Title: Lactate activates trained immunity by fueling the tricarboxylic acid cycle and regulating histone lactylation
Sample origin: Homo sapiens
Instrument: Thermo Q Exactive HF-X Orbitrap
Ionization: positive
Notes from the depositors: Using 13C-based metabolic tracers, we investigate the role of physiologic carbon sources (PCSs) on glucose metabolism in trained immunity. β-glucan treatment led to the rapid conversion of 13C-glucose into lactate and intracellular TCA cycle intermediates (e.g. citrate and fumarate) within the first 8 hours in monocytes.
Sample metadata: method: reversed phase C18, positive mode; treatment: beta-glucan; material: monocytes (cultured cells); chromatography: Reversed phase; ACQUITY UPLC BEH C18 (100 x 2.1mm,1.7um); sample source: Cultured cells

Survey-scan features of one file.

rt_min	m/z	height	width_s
8.04	458.3473	1.0e4	9
8.06	433.2804	1.5e5	12
8.06	604.3259	1.3e5	8
8.06	421.1040	9.0e4	7
8.06	455.2627	3.3e4	12
8.06	535.2868	2.7e4	8
8.06	610.2534	2.5e4	8
8.06	464.3366	2.4e4	7
8.06	436.3052	2.4e4	12
8.06	594.3070	1.6e4	15
8.06	442.3371	1.5e4	15
8.09	640.3216	1.4e5	9
8.09	390.3115	5.7e4	9
8.09	417.2241	4.8e4	13
8.09	636.2896	4.8e4	8
8.09	400.3051	3.7e4	32
8.09	598.2753	3.1e4	9
8.09	573.2648	2.3e4	9
8.09	486.3633	1.7e4	9
8.09	646.3349	1.4e4	9
8.09	418.2611	1.1e4	13
8.09	451.2064	1.1e4	51
8.13	572.2180	1.1e5	9
8.13	554.2448	8.1e4	8
8.13	570.2173	7.7e4	8
8.13	569.2208	2.9e4	9
8.13	569.2095	2.4e4	8
8.15	518.3239	1.0e5	8
8.15	558.3158	7.9e4	7
8.15	392.2784	3.2e4	7
8.15	453.1669	3.0e4	9
8.15	432.3314	2.5e4	6
8.15	628.3251	2.2e4	10
8.15	494.2872	2.1e4	8
8.15	429.2409	1.7e4	6
8.15	530.3898	1.1e4	9
8.15	432.2959	9.1e3	8
8.16	569.1892	9.4e4	4
8.16	410.2872	8.1e4	9
8.16	536.3347	7.8e4	7
8.16	422.2893	7.4e4	17
8.16	624.3275	5.9e4	24
8.16	404.2788	5.8e4	11
8.16	608.3556	5.4e4	14
8.16	415.1883	5.2e4	11
8.16	455.3138	4.8e4	7
8.16	409.2554	4.3e4	12
8.16	532.2686	4.1e4	7
8.16	397.3100	3.5e4	7
8.16	476.2769	2.5e4	8
8.16	630.3373	2.5e4	14
8.16	435.2712	2.4e4	16
8.16	397.1772	1.9e4	5
8.16	405.2243	1.9e4	49
8.16	433.1513	1.9e4	25
8.16	419.2534	1.7e4	5
8.16	566.3083	1.7e4	13
8.16	438.2607	1.6e4	5
8.16	568.3003	1.5e4	4
8.16	497.2748	1.3e4	15
8.16	420.2736	1.2e4	30
8.16	602.2727	1.2e4	20
8.16	502.2564	1.2e4	10
8.16	582.3101	1.1e4	9
8.16	536.3244	1.1e4	7
8.16	429.2993	1.1e4	15
8.16	411.1902	1.0e4	9
8.16	547.3229	9.9e3	13
8.19	602.3458	1.4e5	24
8.19	430.8877	1.1e5	5
8.19	432.8848	9.4e4	4
8.19	428.8907	6.1e4	4
8.19	452.8697	4.9e4	4
8.19	556.3005	4.7e4	5
8.19	434.8819	4.1e4	4
8.19	578.3453	3.9e4	9
8.19	454.8667	3.3e4	4
8.19	440.3364	3.0e4	5
8.19	463.3292	2.7e4	5
8.19	390.2669	1.5e4	33
8.19	415.3195	1.5e4	5
8.19	397.2772	1.3e4	27
8.19	475.2910	1.2e4	11
8.21	400.2555	9.5e4	3
8.21	436.1767	4.0e4	3
8.21	405.3096	2.4e4	3
8.21	461.1931	1.7e4	3
8.21	435.1803	1.5e4	8
8.23	405.2414	2.0e4	4
8.26	431.2399	1.3e5	15
8.26	518.2877	3.3e4	10
8.26	538.2564	2.5e4	7
8.27	438.3208	1.7e5	7
8.27	520.3031	1.6e5	8
8.27	566.3439	8.7e4	6
8.27	460.2455	5.4e4	7
8.27	532.2687	4.4e4	5
8.27	546.3193	3.5e4	6
8.27	588.3269	3.4e4	6
8.27	524.2978	1.9e4	5
8.27	486.2610	1.7e4	7
8.27	404.2608	1.6e4	7
8.27	391.1911	1.5e4	7
8.27	549.3218	1.5e4	17
8.27	396.2648	1.2e4	16
8.27	476.2409	1.2e4	5
8.27	528.3086	9.8e3	10
8.27	517.1834	9.6e3	4
8.30	405.2605	1.4e5	21
8.30	492.2718	1.3e5	12
8.30	416.3359	1.0e5	10
8.30	427.1170	8.2e4	6
8.30	494.6823	6.2e4	8
8.30	430.3157	4.8e4	6
8.30	606.3407	4.6e4	14
8.30	410.2897	3.6e4	11
8.30	502.2926	2.9e4	10
8.30	471.2597	2.5e4	6
8.30	625.3301	2.3e4	22
8.30	514.2546	2.0e4	11
8.30	463.3243	1.8e4	4
8.30	445.2556	1.7e4	50
8.30	395.1956	1.5e4	30
8.30	464.2096	1.0e4	45
8.30	440.2095	9.3e3	24
8.34	460.2689	9.4e4	8
8.34	436.3029	6.5e4	8
8.34	603.3487	5.2e4	25
8.34	401.3376	2.9e4	8
8.34	449.1484	2.8e4	9
8.34	432.2365	2.6e4	9
8.34	411.2139	2.6e4	13
8.34	580.3607	2.0e4	6
8.37	534.2830	1.2e5	11
8.37	580.3012	8.5e4	12
8.37	402.3208	5.3e4	9
8.37	409.3419	3.2e4	7
8.37	612.3052	2.6e4	9
8.37	392.2425	2.5e4	9
8.37	568.3045	2.0e4	12
8.37	614.3439	1.6e4	46
8.37	452.2982	1.5e4	9
8.37	634.2857	9.3e3	15
8.40	647.4487	1.1e5	8
8.40	516.2710	1.1e5	7
8.40	632.3547	1.1e5	13
8.40	552.3299	9.8e4	7
8.40	562.2531	7.4e4	7
8.40	590.3083	5.1e4	13
8.40	419.1952	4.4e4	9
8.40	574.3126	3.8e4	13
8.40	408.1594	3.5e4	7
8.40	448.2777	2.9e4	6
8.40	414.2403	2.6e4	13
8.40	636.3491	2.4e4	9
8.40	590.2538	1.7e4	9
8.40	542.3428	1.5e4	8
8.40	469.2194	1.2e4	11
8.40	612.2899	1.1e4	14
8.43	484.2454	1.6e5	9
8.43	566.2859	1.1e5	7
8.43	583.2550	5.4e4	9
8.43	431.2567	3.9e4	5
8.43	630.3024	3.7e4	7
8.43	456.3528	2.4e4	11
8.43	433.3304	2.0e4	20
8.43	524.2396	1.9e4	13
8.43	642.3371	1.5e4	14
8.46	417.2604	1.1e5	11
8.46	510.3187	7.3e4	7
8.46	500.2406	6.7e4	9
8.46	442.3518	6.5e4	5
8.46	620.3545	6.1e4	9
8.46	622.2904	3.5e4	10
8.46	420.3102	3.3e4	7
8.46	604.3609	3.1e4	19
8.46	500.3786	2.7e4	9
8.46	454.3731	1.8e4	23
8.46	544.4056	1.8e4	14
8.46	562.3144	1.8e4	24
8.46	547.2432	1.7e4	10
8.46	513.2974	1.7e4	37
8.46	411.2383	1.6e4	11
8.46	640.2530	1.5e4	12
8.46	626.3424	1.3e4	21
8.46	444.3823	1.2e4	9
8.46	572.2972	1.2e4	20
8.46	530.3242	1.0e4	7
8.49	580.2644	1.6e5	10
8.49	445.0782	1.1e5	5
8.49	462.3184	7.7e4	7
8.49	443.0777	7.0e4	5
8.49	590.3422	5.7e4	14
8.49	464.2766	5.3e4	7
8.49	586.2508	5.1e4	21
8.49	447.0737	4.3e4	5
8.49	584.3062	3.5e4	12
8.49	532.3015	3.1e4	9
8.49	495.2598	3.1e4	7
8.49	598.2075	3.0e4	22
